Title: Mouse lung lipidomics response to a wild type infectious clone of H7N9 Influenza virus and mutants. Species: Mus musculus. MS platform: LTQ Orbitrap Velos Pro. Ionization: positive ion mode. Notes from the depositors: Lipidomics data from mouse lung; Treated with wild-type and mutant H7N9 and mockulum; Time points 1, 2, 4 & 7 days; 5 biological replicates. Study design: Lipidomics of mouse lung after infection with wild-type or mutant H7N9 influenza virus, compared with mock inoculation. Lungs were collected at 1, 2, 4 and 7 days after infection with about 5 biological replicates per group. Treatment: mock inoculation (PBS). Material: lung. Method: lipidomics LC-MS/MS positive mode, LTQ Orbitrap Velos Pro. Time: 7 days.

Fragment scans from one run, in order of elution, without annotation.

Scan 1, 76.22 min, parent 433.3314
Mass | Relative intensity
:-: | :-:
85.120 | 3051
127.036 | 6069
141.074 | 6318
275.065 | 9999
289.091 | 9276
293.143 | 2905
307.153 | 2295
320.859 | 3803
322.900 | 3010
415.377 | 2013

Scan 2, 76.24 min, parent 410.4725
Mass | Relative intensity
:-: | :-:
217.000 | 888
311.234 | 1097
350.199 | 2097
352.337 | 792
365.284 | 1506
369.111 | 786
374.368 | 1152
375.233 | 1496
392.294 | 9999
393.263 | 6360

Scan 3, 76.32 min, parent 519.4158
Mass | Relative intensity
:-: | :-:
420.323 | 848
459.405 | 1162
461.341 | 1276
473.457 | 679
474.448 | 1799
483.564 | 1416
500.876 | 1402
501.512 | 9999
502.434 | 2433
503.298 | 1415

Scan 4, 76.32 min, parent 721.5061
Mass | Relative intensity
:-: | :-:
91.993 | 611
100.112 | 1882
142.918 | 596
184.073 | 9999
185.078 | 1053
215.240 | 559
260.880 | 550
306.107 | 595
339.341 | 595
661.444 | 1138

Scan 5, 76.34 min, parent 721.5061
Mass | Relative intensity
:-: | :-:
183.998 | 1288
485.425 | 1318
606.992 | 1147
661.484 | 3322
663.445 | 1557
676.704 | 1163
685.288 | 1312
686.747 | 1276
703.568 | 9999
704.535 | 2778

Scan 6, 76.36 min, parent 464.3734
Mass | Relative intensity
:-: | :-:
100.115 | 296
401.187 | 244
404.323 | 487
405.269 | 268
406.262 | 283
418.452 | 272
419.313 | 9999
429.289 | 299
446.419 | 3193
447.284 | 2859

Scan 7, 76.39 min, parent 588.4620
Mass | Relative intensity
:-: | :-:
142.034 | 3474
489.414 | 2270
507.370 | 1698
525.176 | 1384
528.325 | 1481
530.425 | 1570
543.448 | 1965
553.343 | 2266
570.474 | 9999
571.498 | 3861

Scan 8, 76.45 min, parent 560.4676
Mass | Relative intensity
:-: | :-:
461.322 | 8246
500.418 | 1921
502.339 | 1854
514.484 | 892
515.414 | 1333
524.622 | 1033
525.502 | 1224
542.422 | 9999
543.381 | 5371
551.377 | 1310

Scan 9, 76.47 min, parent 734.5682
Mass | Relative intensity
:-: | :-:
183.991 | 9999
478.380 | 210
674.649 | 219
689.638 | 220
716.678 | 1235
717.634 | 598

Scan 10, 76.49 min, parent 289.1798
Mass | Relative intensity
:-: | :-:
106.086 | 6752
107.090 | 1921
116.909 | 1409
144.940 | 1368
172.972 | 9999
174.915 | 8471
190.982 | 969
228.204 | 3335
229.035 | 2173
271.168 | 940

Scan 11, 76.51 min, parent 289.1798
Mass | Relative intensity
:-: | :-:
106.060 | 5190
107.127 | 2259
215.150 | 811
227.225 | 763
229.066 | 4440
230.043 | 1726
244.180 | 815
247.223 | 1426
271.130 | 9999
272.133 | 2210

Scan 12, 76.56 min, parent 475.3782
Mass | Relative intensity
:-: | :-:
155.056 | 1056
169.216 | 1069
289.125 | 2442
303.121 | 1664
307.152 | 1786
317.079 | 1230
321.173 | 1012
419.197 | 9999
457.376 | 4992
458.305 | 1028

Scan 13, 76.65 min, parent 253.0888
Mass | Relative intensity
:-: | :-:
123.043 | 684
168.947 | 637
193.103 | 1269
195.039 | 1770
196.198 | 244
197.152 | 404
211.016 | 9999
217.169 | 947
235.151 | 5302
236.006 | 560

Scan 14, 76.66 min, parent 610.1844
Mass | Relative intensity
:-: | :-:
149.045 | 4233
221.084 | 5458
239.095 | 2756
281.052 | 3186
285.010 | 9999
299.062 | 4170
344.977 | 1642
355.070 | 9223
400.985 | 2517
418.996 | 1479

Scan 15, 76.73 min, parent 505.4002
Mass | Relative intensity
:-: | :-:
411.334 | 713
417.255 | 736
428.478 | 601
445.405 | 485
447.192 | 1105
460.417 | 903
469.445 | 840
487.427 | 9999
488.321 | 1837
496.957 | 1322

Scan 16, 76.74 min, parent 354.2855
Mass | Relative intensity
:-: | :-:
103.051 | 9999
175.071 | 7177
336.411 | 693
337.226 | 3139

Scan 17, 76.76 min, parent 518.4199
Mass | Relative intensity
:-: | :-:
388.262 | 1373
401.194 | 1663
419.408 | 8743
455.346 | 1274
473.339 | 7922
475.344 | 1614
483.364 | 1963
499.848 | 3129
500.467 | 9999
501.462 | 4723

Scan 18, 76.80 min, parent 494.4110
Mass | Relative intensity
:-: | :-:
382.966 | 309
395.307 | 314
434.381 | 338
439.223 | 4560
448.340 | 2228
449.360 | 9999
450.111 | 358
458.433 | 291
476.350 | 2406
477.403 | 796

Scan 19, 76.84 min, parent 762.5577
Mass | Relative intensity
:-: | :-:
100.112 | 9999
184.073 | 5873
495.266 | 816
551.329 | 1390
607.392 | 1031
663.453 | 272

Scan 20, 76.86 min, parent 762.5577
Mass | Relative intensity
:-: | :-:
183.998 | 1232
607.340 | 975
663.446 | 9999
664.392 | 310
727.634 | 206
744.071 | 440
744.772 | 929
745.707 | 433

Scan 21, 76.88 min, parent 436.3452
Mass | Relative intensity
:-: | :-:
100.080 | 4599
322.964 | 340
324.935 | 292
376.318 | 286
378.309 | 222
390.423 | 446
391.266 | 9999
417.431 | 493
418.352 | 1798
419.367 | 539

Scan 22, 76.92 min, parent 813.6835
Mass | Relative intensity
:-: | :-:
184.022 | 9999
628.623 | 1188
753.757 | 345
755.683 | 382
770.062 | 262
777.782 | 348
778.678 | 274
794.924 | 277
795.880 | 4326
796.853 | 755

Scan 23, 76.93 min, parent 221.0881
Mass | Relative intensity
:-: | :-:
90.952 | 153
102.953 | 293
104.968 | 790
116.968 | 523
118.984 | 6987
132.999 | 425
136.994 | 162
161.031 | 4663
179.041 | 1583
221.088 | 9999

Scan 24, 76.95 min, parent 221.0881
Mass | Relative intensity
:-: | :-:
135.048 | 988
137.151 | 1799
151.119 | 940
161.112 | 2961
163.152 | 2466
165.109 | 1172
175.112 | 2502
179.001 | 2646
193.199 | 1088
203.112 | 9999

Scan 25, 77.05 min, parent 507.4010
Mass | Relative intensity
:-: | :-:
447.397 | 900
448.412 | 540
449.283 | 449
461.426 | 1534
462.370 | 9999
463.165 | 526
471.437 | 629
488.587 | 552
489.459 | 5195
490.459 | 785

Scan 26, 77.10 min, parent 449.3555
Mass | Relative intensity
:-: | :-:
85.106 | 2610
141.047 | 7699
142.059 | 6401
143.078 | 1684
289.162 | 5082
290.154 | 9828
291.123 | 9999
308.106 | 3117
309.142 | 4328
431.349 | 7787

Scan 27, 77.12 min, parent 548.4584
Mass | Relative intensity
:-: | :-:
418.339 | 1828
448.424 | 2834
449.374 | 5966
475.432 | 1622
488.406 | 3195
490.459 | 2163
503.417 | 2541
529.662 | 1924
530.455 | 9999
531.365 | 6308

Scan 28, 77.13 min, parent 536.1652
Mass | Relative intensity
:-: | :-:
100.112 | 1106
149.045 | 5834
167.055 | 1311
221.085 | 1224
281.051 | 7397
299.062 | 9999
341.018 | 1048
344.977 | 2634
359.029 | 1474
415.037 | 3962

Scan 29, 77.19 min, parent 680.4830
Mass | Relative intensity
:-: | :-:
606.442 | 633
608.502 | 465
617.657 | 668
620.728 | 667
622.747 | 738
624.460 | 2820
644.717 | 523
645.690 | 788
662.519 | 9999
663.527 | 2656

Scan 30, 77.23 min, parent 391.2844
Mass | Relative intensity
:-: | :-:
113.043 | 3056
148.944 | 9604
166.937 | 2108
233.083 | 206
260.990 | 2250
279.091 | 9999
373.255 | 1028
374.214 | 345

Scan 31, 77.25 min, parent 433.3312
Mass | Relative intensity
:-: | :-:
85.058 | 2990
127.039 | 5458
141.042 | 6318
275.026 | 9101
289.047 | 9999
293.109 | 3391
307.116 | 2453
320.866 | 4306
322.852 | 3510
415.328 | 1841

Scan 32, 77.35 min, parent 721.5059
Mass | Relative intensity
:-: | :-:
184.074 | 3015
533.546 | 1549
661.485 | 5918
662.916 | 1382
663.604 | 1960
676.995 | 3118
685.623 | 1339
702.793 | 3042
703.629 | 9999
704.547 | 2750

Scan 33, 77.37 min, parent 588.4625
Mass | Relative intensity
:-: | :-:
142.138 | 2861
447.387 | 727
489.451 | 1310
528.504 | 1617
529.255 | 626
530.316 | 1664
553.271 | 1155
570.510 | 9999
571.493 | 4746
580.040 | 843

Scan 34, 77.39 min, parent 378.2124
Mass | Relative intensity
:-: | :-:
97.112 | 1401
99.102 | 1241
100.093 | 2942
123.019 | 1108
318.276 | 2035
320.242 | 1737
343.269 | 1045
359.325 | 1710
360.295 | 9999
361.299 | 7177

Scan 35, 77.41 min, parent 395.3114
Mass | Relative intensity
:-: | :-:
109.014 | 798
151.197 | 1045
165.182 | 735
193.240 | 1018
335.292 | 1520
337.222 | 1131
349.365 | 770
359.354 | 1423
377.314 | 9999
378.367 | 1579

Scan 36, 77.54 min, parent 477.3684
Mass | Relative intensity
:-: | :-:
375.310 | 493
403.288 | 1138
417.409 | 1344
419.430 | 953
421.372 | 517
431.451 | 824
432.485 | 567
441.531 | 1225
459.396 | 9999
460.193 | 2408

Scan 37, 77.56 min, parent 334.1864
Mass | Relative intensity
:-: | :-:
97.066 | 3723
113.123 | 5273
149.098 | 3515
167.063 | 2610
169.065 | 4768
171.161 | 6015
274.302 | 4235
289.206 | 2656
316.199 | 8861
317.213 | 9999

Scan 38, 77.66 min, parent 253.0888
Mass | Relative intensity
:-: | :-:
100.112 | 661
108.927 | 6816
116.968 | 698
126.937 | 1448
132.963 | 2141
149.132 | 354
150.973 | 542
168.984 | 9999
195.036 | 734
211.031 | 1760

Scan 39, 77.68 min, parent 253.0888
Mass | Relative intensity
:-: | :-:
123.127 | 423
168.974 | 890
193.128 | 1584
195.020 | 1671
207.240 | 658
211.031 | 9999
211.831 | 359
217.159 | 1169
225.178 | 423
235.213 | 5864

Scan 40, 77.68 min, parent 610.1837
Mass | Relative intensity
:-: | :-:
149.045 | 4216
221.084 | 5507
239.095 | 2697
281.051 | 3281
283.264 | 1349
285.010 | 9999
299.062 | 4238
344.977 | 1393
355.070 | 9721
400.985 | 2763

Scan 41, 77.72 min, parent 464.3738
Mass | Relative intensity
:-: | :-:
401.364 | 267
404.224 | 487
405.286 | 327
406.491 | 524
419.238 | 9999
420.085 | 378
428.327 | 382
445.355 | 287
446.425 | 3054
447.195 | 4035

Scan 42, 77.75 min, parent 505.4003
Mass | Relative intensity
:-: | :-:
343.186 | 934
405.365 | 806
445.494 | 1562
447.047 | 1213
460.351 | 1153
469.556 | 718
487.560 | 9999
488.448 | 3830
489.439 | 676
497.205 | 837

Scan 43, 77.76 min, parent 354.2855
Mass | Relative intensity
:-: | :-:
103.053 | 9999
175.080 | 7128
336.407 | 707
337.223 | 3132

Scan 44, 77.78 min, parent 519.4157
Mass | Relative intensity
:-: | :-:
420.430 | 845
459.382 | 1271
461.358 | 1871
473.444 | 870
474.350 | 791
475.305 | 751
483.564 | 857
501.396 | 9999
502.430 | 1957
503.229 | 1269

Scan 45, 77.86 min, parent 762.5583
Mass | Relative intensity
:-: | :-:
100.112 | 9999
184.073 | 6171
185.077 | 208
495.266 | 848
551.329 | 1459
607.392 | 1041
663.453 | 245

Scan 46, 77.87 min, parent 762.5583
Mass | Relative intensity
:-: | :-:
183.995 | 1406
607.417 | 904
663.481 | 9999
744.047 | 357
744.743 | 714
745.722 | 372

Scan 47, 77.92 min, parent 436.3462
Mass | Relative intensity
:-: | :-:
100.092 | 4304
322.901 | 329
325.014 | 485
337.182 | 228
376.241 | 228
378.219 | 268
391.265 | 9999
417.376 | 397
418.367 | 1456
419.277 | 551

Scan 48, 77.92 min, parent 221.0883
Mass | Relative intensity
:-: | :-:
90.953 | 307
102.953 | 523
104.968 | 1238
116.968 | 894
118.984 | 9999
133.000 | 517
136.995 | 276
161.031 | 4755
179.041 | 1891
221.088 | 6674

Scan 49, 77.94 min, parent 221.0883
Mass | Relative intensity
:-: | :-:
149.127 | 604
151.063 | 1230
161.071 | 4035
163.171 | 1759
165.100 | 682
175.216 | 763
179.176 | 1581
193.082 | 1045
203.122 | 9999
203.900 | 851

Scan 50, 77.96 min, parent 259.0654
Mass | Relative intensity
:-: | :-:
135.122 | 942
156.822 | 1164
175.073 | 1366
185.120 | 1503
199.065 | 3015
201.116 | 1907
215.209 | 1855
217.044 | 4113
241.115 | 9999
242.104 | 6147

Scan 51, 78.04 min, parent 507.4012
Mass | Relative intensity
:-: | :-:
447.396 | 1037
448.308 | 648
449.314 | 835
450.165 | 379
461.366 | 1282
462.341 | 9999
471.342 | 594
488.380 | 317
489.419 | 4982
490.382 | 767

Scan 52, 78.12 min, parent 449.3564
Mass | Relative intensity
:-: | :-:
85.085 | 2778
99.104 | 2297
141.066 | 8027
142.049 | 5170
289.137 | 3120
290.117 | 9896
291.112 | 9999
308.145 | 2386
309.170 | 3520
431.332 | 6967

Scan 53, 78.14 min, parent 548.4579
Mass | Relative intensity
:-: | :-:
305.086 | 1388
448.282 | 2925
449.330 | 5458
475.329 | 1450
488.368 | 1883
490.325 | 1731
503.514 | 1985
530.422 | 9999
531.419 | 4724
540.328 | 1149

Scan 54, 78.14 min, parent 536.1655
Mass | Relative intensity
:-: | :-:
149.045 | 6030
167.055 | 1459
221.084 | 1311
223.064 | 1083
281.051 | 7621
299.062 | 9999
341.018 | 961
344.977 | 2529
359.029 | 1659
415.037 | 4118

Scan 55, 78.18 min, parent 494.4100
Mass | Relative intensity
:-: | :-:
258.969 | 687
434.327 | 401
436.325 | 290
439.169 | 4965
448.450 | 1808
449.343 | 9999
458.499 | 280
459.366 | 392
476.414 | 2417
477.360 | 825

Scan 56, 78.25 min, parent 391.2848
Mass | Relative intensity
:-: | :-:
71.087 | 1258
113.068 | 3134
148.999 | 9999
166.991 | 2285
261.069 | 2634
279.152 | 9516
279.815 | 558
331.107 | 230
373.302 | 1442
374.251 | 251

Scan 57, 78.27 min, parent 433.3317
Mass | Relative intensity
:-: | :-:
85.095 | 2978
127.061 | 6161
141.021 | 6215
275.080 | 9999
289.099 | 8813
293.100 | 2573
307.174 | 2390
320.875 | 5117
322.923 | 3549
415.320 | 1950

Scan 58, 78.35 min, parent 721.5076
Mass | Relative intensity
:-: | :-:
100.112 | 1647
184.073 | 9999
185.077 | 1152
221.261 | 556
309.163 | 762
459.316 | 572
580.618 | 641
605.379 | 966
643.036 | 609
661.426 | 764

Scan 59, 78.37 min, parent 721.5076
Mass | Relative intensity
:-: | :-:
184.069 | 4468
547.526 | 1603
591.430 | 2265
633.576 | 1416
661.543 | 4493
663.196 | 2246
664.376 | 2469
702.910 | 1722
703.763 | 9999
704.705 | 3043

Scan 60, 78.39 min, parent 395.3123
Mass | Relative intensity
:-: | :-:
109.117 | 917
123.015 | 897
151.098 | 862
193.203 | 760
335.276 | 2254
337.275 | 1016
349.403 | 712
359.297 | 1855
377.265 | 9999
378.355 | 874
